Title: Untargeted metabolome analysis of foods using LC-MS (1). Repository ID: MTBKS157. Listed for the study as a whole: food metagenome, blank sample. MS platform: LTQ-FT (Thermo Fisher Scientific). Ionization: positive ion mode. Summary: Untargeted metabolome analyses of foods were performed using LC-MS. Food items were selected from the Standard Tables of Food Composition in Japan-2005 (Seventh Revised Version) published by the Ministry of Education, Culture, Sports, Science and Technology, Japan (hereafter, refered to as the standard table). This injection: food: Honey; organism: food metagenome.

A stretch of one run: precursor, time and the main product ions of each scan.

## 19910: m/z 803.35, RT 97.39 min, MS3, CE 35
strong (>30%): 699.234
medium (5-30%): 476.941 611.448 671.167
weak (<5%): 323.417 329.278 401.144 462.910

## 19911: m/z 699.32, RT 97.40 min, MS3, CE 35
strong (>30%): 373.335 402.899 419.497 595.300
medium (5-30%): 224.609 233.249 251.190 269.533 308.748 311.322 353.058 355.259 551.486 637.407

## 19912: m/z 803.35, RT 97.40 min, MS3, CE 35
strong (>30%): 611.278 699.290
medium (5-30%): 311.288 312.986 353.263 358.842 373.252 375.201 401.450 416.769 463.411 504.994 595.242 652.935

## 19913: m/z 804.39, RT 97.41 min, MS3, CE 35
strong (>30%): 477.203 699.532 700.295
medium (5-30%): 252.212 329.337 330.174 330.971 350.954 463.212 464.107 594.446 596.399 612.357 628.205

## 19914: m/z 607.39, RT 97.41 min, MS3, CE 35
strong (>30%): 551.376
medium (5-30%): 495.346

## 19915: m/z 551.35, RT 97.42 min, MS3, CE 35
strong (>30%): 495.352

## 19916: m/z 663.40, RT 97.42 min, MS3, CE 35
strong (>30%): 551.289 607.397

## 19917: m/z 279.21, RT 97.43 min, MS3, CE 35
strong (>30%): 120.938 203.364 221.120 237.346 261.380
medium (5-30%): 80.819 84.986 94.881 134.971 139.026 182.847 197.082 215.265 219.100

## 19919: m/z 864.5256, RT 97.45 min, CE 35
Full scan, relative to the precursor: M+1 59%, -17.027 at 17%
strong (>30%): 743.375 847.396
medium (5-30%): 329.297 477.303 521.068 639.369 699.206 742.760 846.792

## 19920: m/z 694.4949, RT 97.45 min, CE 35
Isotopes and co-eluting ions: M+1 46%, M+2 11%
strong (>30%): 663.362
medium (5-30%): 607.339

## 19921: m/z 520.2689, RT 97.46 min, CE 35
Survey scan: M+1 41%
strong (>30%): 489.199
medium (5-30%): 369.143
weak (<5%): 265.161 383.185

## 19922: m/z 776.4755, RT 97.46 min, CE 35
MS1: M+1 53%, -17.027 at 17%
strong (>30%): 655.336 759.264
medium (5-30%): 551.174

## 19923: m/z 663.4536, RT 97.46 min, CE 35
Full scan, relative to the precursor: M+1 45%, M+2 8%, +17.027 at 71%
strong (>30%): 552.338 608.443
medium (5-30%): 551.431 607.567

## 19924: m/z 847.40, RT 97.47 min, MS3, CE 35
strong (>30%): 373.171 715.185 743.257
medium (5-30%): 329.073 339.256 352.586 419.526 637.618 638.894 824.799 828.333

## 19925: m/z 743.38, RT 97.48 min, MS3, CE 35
strong (>30%): 265.305 327.270 355.202 357.101 373.154 383.414 590.983 595.394
medium (5-30%): 225.065 271.495 460.777 505.228 655.761 725.108

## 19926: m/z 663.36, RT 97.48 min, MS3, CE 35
strong (>30%): 551.404 607.421
weak (<5%): 495.336

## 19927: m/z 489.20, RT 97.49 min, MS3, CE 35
strong (>30%): 228.927 293.216 369.305 383.119
medium (5-30%): 189.505 206.925 209.000 233.119 247.135 264.954 339.329 349.260 367.039
weak (<5%): 225.066

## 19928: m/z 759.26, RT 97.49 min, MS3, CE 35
strong (>30%): 655.326
medium (5-30%): 326.917 329.475 373.488 522.998 533.070
weak (<5%): 463.511

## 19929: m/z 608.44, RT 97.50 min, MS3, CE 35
strong (>30%): 552.365
medium (5-30%): 495.550 496.326 551.333

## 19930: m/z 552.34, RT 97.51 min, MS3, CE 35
strong (>30%): 496.416

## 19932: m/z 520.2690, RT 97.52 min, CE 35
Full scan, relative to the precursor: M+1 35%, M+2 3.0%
strong (>30%): 489.227
medium (5-30%): 369.191 488.593

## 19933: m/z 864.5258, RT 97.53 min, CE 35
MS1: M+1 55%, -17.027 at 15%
strong (>30%): 743.315 847.306
medium (5-30%): 329.220 611.360 639.488 655.015 759.500
weak (<5%): 477.347 567.364

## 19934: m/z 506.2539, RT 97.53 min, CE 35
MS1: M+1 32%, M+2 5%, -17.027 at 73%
strong (>30%): 488.176 489.075
medium (5-30%): 339.190 369.092 432.429 471.453 489.749
weak (<5%): 241.925

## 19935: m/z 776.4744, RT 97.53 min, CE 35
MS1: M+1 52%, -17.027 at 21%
strong (>30%): 655.284 759.281
medium (5-30%): 477.248 551.179

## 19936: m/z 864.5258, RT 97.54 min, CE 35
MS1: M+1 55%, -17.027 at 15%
strong (>30%): 743.258 744.157 847.311 848.386
medium (5-30%): 328.952 329.989 353.160 373.129 477.257 612.466 639.252 640.198
weak (<5%): 655.498

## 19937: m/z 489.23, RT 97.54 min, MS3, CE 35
strong (>30%): 229.078 293.136 369.278 383.197
medium (5-30%): 155.041 185.213 190.726 197.200 207.080 209.147 215.121 231.184 232.915 263.007

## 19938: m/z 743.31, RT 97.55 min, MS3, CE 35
strong (>30%): 225.215 252.661 338.995 698.855
medium (5-30%): 373.401

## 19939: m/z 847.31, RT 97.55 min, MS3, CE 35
strong (>30%): 743.334
medium (5-30%): 251.374 267.238 286.725 366.906 373.301 431.275 475.782 477.416 551.244

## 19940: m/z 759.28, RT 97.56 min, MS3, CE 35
strong (>30%): 655.324
medium (5-30%): 329.462 373.313 551.349 567.163 611.290
weak (<5%): 487.375

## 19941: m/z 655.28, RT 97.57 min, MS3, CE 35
strong (>30%): 313.272 373.343 416.921 463.287 551.199
